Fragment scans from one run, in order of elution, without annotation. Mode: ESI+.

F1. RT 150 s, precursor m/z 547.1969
149.059 | 11;
233.077 | 147;
234.083 | 29;
337.104 | 999;
338.107 | 175;
339.107 | 25

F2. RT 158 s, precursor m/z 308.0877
92.049 | 27;
93.034 | 155;
95.061 | 94;
96.068 | 114;
107.062 | 18;
108.044 | 128;
109.053 | 30;
120.044 | 457;
121.047 | 67;
122.070 | 136;
123.079 | 696;
124.086 | 999;
125.071 | 88;
125.089 | 85;
136.039 | 264;
137.042 | 26;
138.054 | 42;
148.050 | 507;
149.052 | 62;
184.005 | 364;
185.008 | 36;
186.005 | 28;
186.034 | 155;
188.027 | 21;
204.043 | 640;
205.046 | 57;
206.040 | 48;
213.112 | 157;
214.116 | 37;
241.108 | 657;
242.112 | 90;
308.088 | 162

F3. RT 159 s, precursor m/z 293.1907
73.029 | 37;
81.070 | 152;
84.082 | 121;
85.086 | 34;
95.088 | 41;
99.045 | 45;
101.024 | 69;
102.091 | 731;
123.116 | 448;
124.116 | 31;
128.108 | 63;
131.004 | 42;
145.049 | 481;
146.048 | 42;
149.013 | 47;
179.001 | 42;
193.137 | 35;
197.004 | 31;
202.107 | 999;
203.109 | 121;
215.022 | 82;
228.122 | 68;
284.181 | 31

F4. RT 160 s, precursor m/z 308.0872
65.040 | 64;
92.050 | 85;
93.033 | 207;
95.060 | 124;
96.069 | 139;
105.034 | 65;
107.057 | 35;
108.044 | 149;
120.044 | 426;
121.047 | 52;
122.071 | 77;
123.055 | 35;
123.079 | 484;
124.086 | 999;
125.090 | 58;
136.038 | 236;
138.051 | 43;
148.050 | 464;
184.007 | 434;
185.007 | 56;
186.034 | 195;
204.043 | 704;
205.046 | 68;
213.114 | 133;
215.021 | 96;
241.108 | 576;
242.108 | 110;
279.088 | 47;
308.087 | 102

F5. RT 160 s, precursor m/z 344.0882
77.038 | 23;
105.033 | 999;
106.038 | 59;
108.044 | 50;
124.088 | 30;
131.003 | 32;
156.010 | 85;
163.075 | 779;
164.078 | 94;
198.054 | 25;
204.045 | 64;
213.112 | 23;
214.122 | 27;
215.020 | 27;
215.129 | 31;
271.085 | 27;
279.091 | 95;
298.065 | 31;
301.069 | 30;
335.054 | 49

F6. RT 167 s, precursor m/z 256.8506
79.053 | 56;
81.070 | 412;
84.081 | 300;
85.066 | 82;
95.085 | 134;
99.042 | 57;
101.025 | 70;
102.092 | 999;
103.093 | 86;
105.038 | 53;
123.116 | 560;
128.105 | 112;
129.110 | 55;
131.000 | 270;
145.049 | 534;
146.052 | 88;
149.011 | 430;
167.021 | 247;
202.108 | 418;
228.119 | 60

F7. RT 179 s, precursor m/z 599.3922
102.091 | 575;
123.117 | 186;
128.108 | 67;
149.058 | 57;
184.169 | 116;
202.108 | 96;
216.123 | 296;
261.104 | 51;
267.050 | 58;
283.151 | 93;
285.064 | 77;
298.199 | 190;
299.205 | 53;
302.197 | 65;
365.135 | 99;
385.261 | 192;
407.057 | 182;
416.234 | 97;
467.346 | 50;
599.391 | 999

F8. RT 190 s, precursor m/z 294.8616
81.070 | 336;
84.081 | 175;
95.085 | 127;
99.044 | 330;
101.026 | 51;
102.091 | 983;
105.034 | 56;
115.038 | 138;
123.116 | 818;
126.054 | 118;
128.105 | 80;
140.140 | 55;
143.094 | 227;
145.049 | 730;
159.066 | 356;
178.997 | 112;
193.141 | 52;
197.013 | 106;
202.108 | 999;
203.105 | 91;
215.022 | 355;
216.123 | 544;
245.155 | 129;
285.063 | 56

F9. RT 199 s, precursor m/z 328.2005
84.080 | 37;
99.045 | 33;
101.027 | 48;
102.091 | 50;
105.033 | 506;
123.116 | 99;
143.096 | 60;
145.049 | 282;
149.009 | 34;
149.059 | 999;
159.066 | 46;
167.019 | 32;
197.014 | 48;
202.107 | 291;
203.109 | 55;
215.021 | 69;
216.123 | 60;
267.051 | 41;
285.065 | 63;
324.220 | 31

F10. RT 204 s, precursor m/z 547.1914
233.078 | 142;
234.083 | 33;
337.032 | 17;
337.104 | 999;
338.053 | 18;
338.108 | 225;
339.109 | 35;
371.072 | 11

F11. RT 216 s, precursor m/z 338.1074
105.033 | 432;
131.001 | 480;
149.012 | 823;
149.061 | 145;
151.008 | 713;
167.022 | 436;
169.018 | 511;
179.000 | 141;
187.027 | 157;
215.023 | 205;
263.002 | 234;
285.064 | 123;
338.106 | 999

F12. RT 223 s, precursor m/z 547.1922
233.078 | 129;
337.030 | 12;
337.104 | 999;
338.109 | 208;
339.110 | 20

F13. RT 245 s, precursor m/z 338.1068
105.034 | 268;
131.001 | 421;
149.012 | 618;
151.009 | 583;
167.023 | 449;
169.017 | 532;
187.023 | 119;
191.021 | 161;
197.010 | 225;
215.021 | 317;
247.050 | 144;
263.004 | 296;
338.108 | 999

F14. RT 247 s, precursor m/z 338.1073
105.031 | 196;
131.001 | 402;
149.012 | 973;
151.008 | 477;
167.020 | 395;
169.019 | 810;
191.023 | 156;
197.010 | 123;
247.045 | 122;
263.004 | 161;
267.051 | 126;
338.106 | 999

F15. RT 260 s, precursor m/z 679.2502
243.096 | 16;
337.103 | 498;
338.107 | 93;
339.108 | 20;
365.135 | 999;
366.137 | 214;
367.141 | 31

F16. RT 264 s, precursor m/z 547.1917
149.061 | 19;
233.077 | 130;
234.079 | 18;
285.062 | 22;
337.105 | 999;
338.107 | 274;
339.108 | 23

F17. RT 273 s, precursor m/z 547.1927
149.013 | 20;
169.018 | 14;
215.024 | 15;
233.079 | 185;
234.080 | 21;
337.103 | 999;
338.107 | 212;
339.115 | 27;
407.049 | 17

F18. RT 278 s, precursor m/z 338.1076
105.033 | 273;
131.001 | 557;
149.012 | 655;
149.058 | 110;
151.007 | 530;
167.022 | 392;
169.019 | 501;
191.021 | 99;
197.012 | 150;
262.997 | 220;
285.062 | 120;
338.108 | 999

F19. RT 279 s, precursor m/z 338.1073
105.036 | 173;
131.001 | 463;
149.012 | 923;
151.006 | 639;
167.021 | 241;
169.019 | 566;
177.007 | 115;
187.027 | 117;
191.020 | 120;
197.012 | 144;
215.021 | 164;
247.047 | 131;
263.003 | 261;
285.062 | 165;
338.105 | 999

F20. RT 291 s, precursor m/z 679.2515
337.103 | 569;
338.106 | 111;
339.111 | 22;
365.135 | 999;
366.139 | 229;
367.141 | 39;
391.088 | 12

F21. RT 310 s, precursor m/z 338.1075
105.036 | 157;
131.001 | 591;
149.012 | 823;
149.062 | 103;
151.007 | 464;
155.001 | 103;
167.023 | 725;
169.019 | 592;
173.013 | 142;
191.022 | 122;
214.011 | 99;
215.021 | 174;
216.023 | 116;
338.108 | 999

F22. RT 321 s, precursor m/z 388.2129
105.034 | 98;
106.066 | 58;
108.043 | 71;
125.056 | 58;
149.011 | 65;
149.059 | 114;
156.011 | 56;
215.023 | 233;
229.108 | 999;
230.113 | 492;
231.122 | 413;
245.104 | 75;
268.978 | 52;
293.075 | 56;
320.149 | 119;
386.128 | 476

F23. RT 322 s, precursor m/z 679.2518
243.097 | 14;
337.036 | 11;
337.104 | 465;
338.109 | 101;
339.113 | 14;
365.063 | 14;
365.135 | 999;
366.140 | 211;
367.143 | 18

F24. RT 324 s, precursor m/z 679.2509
243.098 | 12;
337.104 | 545;
338.108 | 90;
339.116 | 12;
365.135 | 999;
366.138 | 212;
367.141 | 27

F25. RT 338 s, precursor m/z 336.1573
105.034 | 809;
124.110 | 261;
131.002 | 486;
136.052 | 502;
149.011 | 671;
149.058 | 999;
150.063 | 202;
151.008 | 708;
151.063 | 138;
160.990 | 123;
167.021 | 393;
169.017 | 433;
179.001 | 295;
187.028 | 98;
197.012 | 409;
215.020 | 677;
263.008 | 161;
285.063 | 288

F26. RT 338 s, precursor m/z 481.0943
149.059 | 196;
197.012 | 139;
215.022 | 237;
267.052 | 66;
285.064 | 174;
371.078 | 71;
389.047 | 199;
390.050 | 51;
391.039 | 51;
407.005 | 52;
407.058 | 999;
408.060 | 282;
409.055 | 218;
410.059 | 68

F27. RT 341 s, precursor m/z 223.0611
56.967 | 56;
77.041 | 122;
95.050 | 153;
105.034 | 735;
106.037 | 96;
116.999 | 86;
131.002 | 143;
149.011 | 163;
160.993 | 184;
179.000 | 298;
197.012 | 488;
215.022 | 999;
216.026 | 63

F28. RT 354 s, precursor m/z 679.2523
337.104 | 524;
338.109 | 72;
339.113 | 12;
365.036 | 11;
365.135 | 999;
366.139 | 250;
367.144 | 26

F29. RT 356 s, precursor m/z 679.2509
243.099 | 12;
337.104 | 517;
338.108 | 96;
339.111 | 16;
365.136 | 999;
366.139 | 254;
367.140 | 31

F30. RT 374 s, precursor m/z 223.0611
77.040 | 110;
95.050 | 216;
105.034 | 689;
106.039 | 54;
119.002 | 76;
131.001 | 111;
137.011 | 84;
149.011 | 128;
160.990 | 135;
167.021 | 62;
179.001 | 266;
197.011 | 504;
198.015 | 63;
215.022 | 999;
216.023 | 49

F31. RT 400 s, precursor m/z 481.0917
149.058 | 262;
160.992 | 83;
179.000 | 103;
197.012 | 112;
215.019 | 281;
216.024 | 54;
267.052 | 117;
285.065 | 312;
371.076 | 61;
389.046 | 219;
390.042 | 52;
391.046 | 56;
407.055 | 999;
408.058 | 152;
409.052 | 237

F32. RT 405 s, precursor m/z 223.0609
56.968 | 59;
77.040 | 134;
95.049 | 122;
105.035 | 738;
106.040 | 83;
130.998 | 135;
132.959 | 53;
149.011 | 179;
160.990 | 195;
167.023 | 98;
179.001 | 231;
197.010 | 739;
215.022 | 999;
216.027 | 77

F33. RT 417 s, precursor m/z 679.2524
243.098 | 14;
337.105 | 463;
338.108 | 94;
339.115 | 18;
365.135 | 999;
366.140 | 203;
367.142 | 39

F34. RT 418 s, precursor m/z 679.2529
243.098 | 15;
337.104 | 477;
338.107 | 99;
339.111 | 11;
365.024 | 11;
365.136 | 999;
366.139 | 198;
367.142 | 24

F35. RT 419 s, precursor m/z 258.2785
98.976 | 96;
112.991 | 93;
116.985 | 60;
119.003 | 88;
131.001 | 620;
149.012 | 999;
166.979 | 119;
167.021 | 506;
184.988 | 175;
185.031 | 53;
186.985 | 53;
223.046 | 93

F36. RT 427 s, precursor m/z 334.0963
105.033 | 351;
106.038 | 25;
131.002 | 52;
149.011 | 58;
149.060 | 999;
150.063 | 133;
151.008 | 36;
160.991 | 26;
169.018 | 33;
178.998 | 22;
197.011 | 50;
215.021 | 102;
223.027 | 27;
267.052 | 22;
285.065 | 37

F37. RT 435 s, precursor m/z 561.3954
215.022 | 64;
267.053 | 57;
337.103 | 47;
391.085 | 247;
561.398 | 999

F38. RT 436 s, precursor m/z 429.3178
105.034 | 102;
149.058 | 68;
160.990 | 53;
197.009 | 65;
215.005 | 44;
215.023 | 74;
285.063 | 59;
373.228 | 40;
407.059 | 73;
427.111 | 39;
429.319 | 999

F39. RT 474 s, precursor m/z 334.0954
105.034 | 355;
106.038 | 31;
149.012 | 31;
149.059 | 999;
150.062 | 116;
167.020 | 31;
179.002 | 56;
197.012 | 36;
215.016 | 61

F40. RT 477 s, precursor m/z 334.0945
105.034 | 294;
149.014 | 66;
149.059 | 999;
150.062 | 79;
179.002 | 56;
197.013 | 44;
215.024 | 88

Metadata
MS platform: maXis
Study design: Untargeted metabolomics of late preterm infants sampled at three body sites: skin, oral cavity and stool. The design compares the metabolite profiles of the body sites, with solvent and swab blanks and standard mixes as controls.
Run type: blank
Method: C18 RP-UPLC maXis Impact positive mode
